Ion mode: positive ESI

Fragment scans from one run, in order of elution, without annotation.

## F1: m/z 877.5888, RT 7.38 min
89.0581 <1>
103.0745 <1>
133.0880 <1>
177.1109 <1>
215.1221 <1>
221.1208 <1>
231.1604 <1>
283.2615 <1>
309.2821 <2>
310.2823 <1>
321.2138 <1>
595.3250 <1>
619.3514 <1>
771.8740 <1>
873.6365 <2>
874.5074 <1>
874.5535 <1>
874.6441 <1>
875.5280 <1>
875.5775 <1>
875.6378 <1>
877.5860 <100>

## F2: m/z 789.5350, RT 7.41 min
184.0736 <3>
309.2817 <1>
310.2823 <1>
507.2800 <1>
785.5814 <2>
786.5867 <1>
787.6666 <1>
789.5345 <100>

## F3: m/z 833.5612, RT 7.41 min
85.1006 <1>
89.0584 <2>
99.1136 <1>
133.0807 <1>
184.0742 <1>
209.1569 <1>
215.1246 <1>
249.0400 <1>
277.1036 <1>
283.2618 <1>
309.2812 <4>
310.2844 <2>
311.2968 <1>
337.0844 <1>
559.3721 <1>
573.3500 <1>
575.3158 <3>
650.3580 <1>
675.0378 <1>
678.7642 <1>
702.4113 <1>
731.9999 <1>
829.5259 <1>
829.6074 <1>
830.4564 <1>
830.6028 <1>
830.6697 <1>
830.7014 <1>
831.3887 <1>
831.4478 <1>
831.4902 <1>
831.5376 <2>
831.5907 <1>
832.0262 <1>
833.5612 <100>

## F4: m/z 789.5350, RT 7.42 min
89.0587 <1>
133.0849 <1>
184.0723 <4>
249.0439 <1>
309.2818 <2>
310.2841 <2>
311.2863 <1>
507.2753 <2>
531.2955 <1>
785.5835 <2>
787.4885 <1>
787.6683 <1>
789.5338 <100>

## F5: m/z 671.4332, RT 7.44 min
89.0574 <2>
133.0863 <2>
135.1140 <1>
138.0328 <1>
178.9990 <1>
184.0730 <2>
187.1295 <1>
199.1332 <1>
215.1269 <4>
229.1417 <1>
249.0412 <2>
275.1128 <1>
283.2611 <2>
309.2803 <11>
310.2955 <2>
311.2926 <6>
327.2029 <1>
363.1669 <1>
407.1891 <3>
409.1438 <1>
449.2329 <1>
613.4285 <5>
614.4298 <2>
656.7089 <2>
657.0520 <1>
657.3779 <1>
662.4269 <1>
667.8987 <1>
668.4283 <5>
668.4962 <1>
668.8954 <2>
668.9272 <2>
669.3993 <7>
669.5095 <1>
669.8964 <5>
671.4337 <100>

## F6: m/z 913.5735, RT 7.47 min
89.0594 <2>
133.0872 <3>
177.1146 <2>
182.0598 <1>
201.1034 <1>
205.0138 <1>
221.1433 <1>
249.0461 <1>
293.0715 <1>
309.2776 <1>
311.2929 <22>
312.2954 <5>
313.2997 <1>
337.0988 <1>
880.5591 <2>
881.0641 <2>
881.5647 <1>
903.0801 <1>
909.6133 <7>
910.6191 <4>
911.0953 <16>
911.5967 <18>
913.5734 <100>

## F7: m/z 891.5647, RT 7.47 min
89.0584 <2>
133.0846 <3>
166.0910 <2>
177.1117 <2>
221.1399 <1>
309.2776 <1>
311.2943 <23>
312.2967 <6>
421.2464 <1>
887.5884 <1>
888.5647 <2>
889.0832 <16>
889.5842 <16>
891.5594 <100>

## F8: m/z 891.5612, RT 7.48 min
89.0591 <2>
133.0852 <3>
160.0421 <1>
204.0709 <1>
309.2793 <1>
311.2949 <21>
312.2993 <5>
313.3040 <1>
421.2386 <1>
858.5425 <1>
881.0630 <1>
887.5684 <1>
887.6078 <1>
888.5483 <1>
889.0802 <16>
889.5834 <17>
891.5583 <100>

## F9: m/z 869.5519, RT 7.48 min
89.0579 <2>
133.0849 <3>
204.0696 <2>
309.2798 <1>
311.2955 <29>
312.2988 <7>
859.0577 <1>
865.5961 <4>
866.5381 <2>
866.5991 <3>
867.0674 <20>
867.5718 <19>
869.5460 <100>

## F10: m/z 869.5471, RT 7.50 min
89.0573 <2>
133.0845 <2>
177.1123 <2>
309.2803 <1>
311.2948 <27>
312.2979 <5>
313.3037 <1>
865.6075 <3>
866.5948 <3>
867.0673 <18>
867.5695 <19>
869.5462 <100>

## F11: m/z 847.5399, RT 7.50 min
89.0577 <4>
133.0851 <4>
177.1113 <2>
221.1383 <2>
311.2950 <40>
312.2982 <8>
844.5270 <2>
845.0522 <18>
845.5555 <21>
847.5332 <100>

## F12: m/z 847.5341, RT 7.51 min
89.0583 <1>
133.0841 <1>
166.0871 <1>
177.1145 <1>
182.0575 <1>
311.2948 <26>
312.2977 <5>
844.5308 <2>
845.0566 <19>
845.5575 <19>
847.5339 <100>

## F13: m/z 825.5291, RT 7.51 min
89.0586 <2>
133.0863 <4>
177.1112 <3>
184.0744 <4>
311.2957 <38>
312.2975 <6>
821.5682 <3>
822.5205 <3>
822.5626 <3>
823.0411 <17>
823.5430 <18>
825.5209 <100>

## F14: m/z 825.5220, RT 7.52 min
89.0568 <2>
133.0855 <3>
144.0771 <1>
177.1122 <2>
184.0741 <3>
309.2798 <2>
311.2954 <28>
312.2985 <7>
814.5376 <1>
821.5670 <4>
822.5123 <2>
822.5717 <2>
823.0425 <22>
823.5462 <24>
825.5203 <100>

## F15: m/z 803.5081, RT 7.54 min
89.0575 <2>
133.0853 <3>
144.0779 <1>
177.1102 <1>
184.0737 <3>
221.1389 <1>
311.2950 <27>
312.2977 <6>
792.5185 <1>
793.0165 <2>
800.5005 <1>
801.0294 <21>
801.5284 <20>
803.5064 <100>

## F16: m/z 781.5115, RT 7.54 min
89.0580 <8>
133.0862 <10>
177.1111 <7>
221.1391 <5>
243.1509 <5>
265.1668 <7>
311.2946 <100>
312.2972 <18>
771.0037 <5>
777.5384 <9>
778.4877 <5>
778.5392 <6>
779.0152 <47>
779.5151 <36>

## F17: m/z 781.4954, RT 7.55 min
89.0589 <2>
133.0858 <3>
177.1117 <2>
311.2949 <24>
312.2986 <7>
313.3001 <1>
770.9965 <2>
777.5374 <3>
778.4853 <1>
778.5416 <3>
779.0154 <18>
779.5175 <18>
781.4930 <100>

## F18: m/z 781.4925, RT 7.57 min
89.0581 <2>
133.0862 <2>
204.0738 <1>
309.2777 <2>
311.2956 <24>
312.2958 <4>
749.4875 <1>
770.4982 <2>
777.5347 <6>
778.4875 <3>
778.5322 <4>
779.0165 <15>
779.5186 <17>
781.4922 <100>

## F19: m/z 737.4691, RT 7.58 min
89.0579 <3>
133.0853 <3>
177.1129 <3>
221.1382 <1>
311.2957 <26>
312.2977 <6>
726.4761 <2>
726.9764 <2>
727.4775 <1>
733.5399 <2>
734.4548 <1>
734.5189 <2>
734.9880 <18>
735.4907 <16>
737.4673 <100>

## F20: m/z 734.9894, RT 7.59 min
89.0583 <8>
133.0868 <14>
144.0769 <5>
177.1129 <11>
199.1285 <6>
221.1388 <5>
254.1434 <4>
309.2775 <5>
311.2941 <100>
312.3008 <20>
726.4763 <8>
726.9791 <9>
731.4335 <7>
731.4882 <6>
731.9200 <5>
732.4333 <5>
732.5150 <10>
733.0114 <7>
734.9904 <79>

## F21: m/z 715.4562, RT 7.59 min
89.0583 <3>
133.0859 <4>
177.1122 <3>
199.1272 <2>
221.1368 <2>
309.2806 <1>
311.2952 <27>
312.2983 <5>
704.4617 <3>
704.9653 <2>
712.4510 <2>
712.9738 <21>
713.4755 <14>
715.4545 <100>

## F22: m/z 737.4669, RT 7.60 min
89.0569 <1>
133.0875 <3>
309.2790 <1>
311.2948 <19>
312.2976 <6>
726.4799 <1>
726.9767 <2>
727.4753 <1>
733.5142 <3>
734.5172 <3>
734.9890 <19>
735.4927 <13>
737.4672 <100>

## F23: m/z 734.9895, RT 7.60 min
89.0571 <6>
133.0845 <18>
155.1015 <4>
177.1141 <7>
199.1321 <5>
249.0370 <4>
283.2606 <6>
309.2817 <4>
311.2949 <100>
312.3009 <29>
704.9625 <7>
709.4110 <6>
709.9031 <6>
710.4103 <4>
726.4787 <8>
726.9821 <10>
731.4203 <11>
731.4797 <5>
731.5286 <10>
731.9227 <11>
732.4224 <11>
732.5028 <11>
732.9288 <6>
733.0117 <7>
734.9877 <75>

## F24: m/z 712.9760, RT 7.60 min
89.0582 <8>
133.0850 <9>
177.1116 <5>
311.2958 <100>
312.2983 <18>
704.4609 <7>
704.9621 <6>
710.4994 <6>
711.0047 <5>
711.4423 <9>
712.9781 <54>

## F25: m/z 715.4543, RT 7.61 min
89.0585 <2>
133.0848 <1>
177.1125 <2>
311.2956 <16>
312.2984 <5>
704.4606 <2>
704.9644 <2>
712.4446 <1>
712.9755 <21>
713.4786 <16>
715.4537 <100>

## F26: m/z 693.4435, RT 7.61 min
89.0575 <2>
133.0863 <3>
177.1127 <2>
311.2953 <32>
312.2986 <7>
682.4444 <2>
682.9531 <1>
689.4856 <1>
690.4268 <2>
690.4822 <2>
690.9618 <15>
691.4626 <11>
693.4391 <100>

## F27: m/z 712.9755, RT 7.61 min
89.0588 <10>
133.0850 <13>
177.1138 <10>
199.1285 <4>
297.2846 <7>
309.2751 <5>
311.2946 <100>
312.2987 <21>
313.2982 <5>
704.4587 <5>
704.9642 <8>
709.4283 <7>
709.9113 <6>
710.4167 <8>
710.4990 <4>
710.9919 <5>
711.4425 <7>
712.9739 <65>

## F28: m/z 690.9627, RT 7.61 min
87.0421 <4>
89.0583 <9>
133.0860 <7>
221.1394 <7>
309.2771 <5>
311.2951 <100>
312.2991 <26>
682.4535 <12>
683.4559 <5>
688.4877 <8>
689.4238 <11>
690.9607 <58>

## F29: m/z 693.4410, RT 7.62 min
89.0576 <1>
133.0858 <2>
177.1124 <1>
309.2806 <1>
311.2951 <14>
312.2992 <4>
682.4467 <3>
682.9488 <2>
683.4512 <1>
689.4843 <2>
690.4861 <4>
690.9626 <17>
691.4647 <15>
693.4405 <100>

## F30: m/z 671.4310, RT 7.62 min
89.0584 <3>
133.0856 <4>
177.1119 <2>
221.1381 <2>
311.2949 <32>
312.2980 <9>
313.3029 <2>
660.4365 <3>
660.9324 <2>
667.9136 <1>
668.4122 <2>
668.9506 <9>
669.4509 <10>
671.4268 <100>

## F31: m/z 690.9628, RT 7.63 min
89.0576 <11>
133.0847 <10>
144.0772 <5>
249.0429 <4>
283.2635 <5>
309.2805 <4>
311.2950 <100>
312.3012 <17>
665.3856 <6>
682.4469 <13>
682.9480 <5>
687.3992 <6>
687.4982 <5>
687.9054 <8>
688.3978 <7>
688.4946 <8>
688.9811 <6>
690.9617 <77>

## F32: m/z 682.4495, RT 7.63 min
89.0598 <9>
133.0888 <7>
177.1139 <6>
227.1284 <6>
232.1311 <7>
254.1405 <5>
309.2812 <6>
311.2945 <100>
312.2987 <29>
313.3051 <6>
321.2351 <4>
343.2482 <5>
387.2692 <5>
665.3758 <9>
665.8782 <6>
667.4975 <5>
678.9296 <7>
679.4164 <21>
679.9120 <13>
680.4147 <11>
680.9033 <4>
682.4415 <7>

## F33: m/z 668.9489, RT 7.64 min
89.0579 <9>
133.0854 <13>
177.1120 <8>
184.0732 <7>
221.1425 <6>
297.2806 <5>
309.2800 <4>
311.2956 <100>
312.2979 <25>
660.4316 <10>
660.9352 <5>
665.4515 <5>
665.8792 <6>
666.3919 <6>
666.4423 <9>
666.9753 <4>
667.4161 <9>
668.9494 <50>

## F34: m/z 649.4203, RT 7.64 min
89.0587 <2>
133.0853 <4>
177.1121 <3>
309.2758 <2>
311.2950 <31>
312.2995 <7>
638.4213 <1>
645.9029 <2>
646.4014 <2>
646.4614 <4>
646.9366 <8>
647.4405 <8>
649.4139 <100>

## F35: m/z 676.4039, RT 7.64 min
89.0576 <7>
109.0966 <5>
133.0834 <9>
138.0308 <17>
139.0426 <5>
160.9936 <6>
177.1118 <5>
182.0625 <13>
184.0723 <8>
199.1357 <12>
204.0717 <6>
225.1164 <5>
226.0799 <7>
309.2774 <12>
310.2840 <11>
311.2937 <68>
312.2943 <16>
337.0991 <6>
601.2599 <5>
671.9342 <10>
672.4247 <39>
672.9310 <89>
673.3238 <5>
673.3703 <5>
673.4349 <51>
673.4813 <25>
673.9290 <15>
674.4324 <25>
676.4056 <100>

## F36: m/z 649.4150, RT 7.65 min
89.0589 <1>
133.0847 <2>
177.1120 <2>
221.1378 <1>
309.2794 <1>
311.2950 <18>
312.2975 <4>
638.4221 <2>
638.9261 <2>
645.4519 <1>
645.8986 <1>
646.4073 <2>
646.4619 <5>
646.9352 <12>
647.4385 <10>
649.4138 <100>

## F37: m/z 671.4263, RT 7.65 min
89.0591 <3>
133.0852 <3>
177.1121 <1>
179.0019 <1>
221.1403 <1>
276.1601 <2>
283.2643 <1>
309.2791 <2>
311.2959 <26>
312.3009 <5>
313.2995 <1>
320.1751 <1>
653.5140 <1>
657.3602 <1>
660.4411 <3>
660.9360 <2>
667.9174 <1>
668.4152 <2>
668.9005 <1>
668.9488 <10>
669.4542 <10>
671.4290 <100>

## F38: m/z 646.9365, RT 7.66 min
87.0416 <4>
89.0589 <10>
133.0859 <10>
144.0761 <5>
175.1317 <4>
177.1102 <4>
221.1385 <5>
309.2810 <7>
311.2954 <100>
312.2989 <20>
638.4222 <8>
638.9256 <10>
644.4002 <4>
644.4454 <5>
646.9379 <44>

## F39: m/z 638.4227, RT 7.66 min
89.0577 <10>
133.0826 <12>
177.1109 <4>
210.1168 <4>
221.1396 <5>
232.1304 <7>
276.1583 <7>
297.2766 <5>
311.2947 <100>
312.2978 <19>
483.3677 <9>
634.8859 <4>
635.3857 <9>
635.8875 <5>
636.3844 <5>
638.4237 <7>

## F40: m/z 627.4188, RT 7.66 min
89.0587 <7>
133.0859 <16>
177.1115 <7>
221.1374 <4>
311.2956 <100>
312.2983 <22>
616.4099 <5>
616.9150 <6>
624.0371 <10>
624.3940 <7>
624.9241 <22>
625.4210 <11>
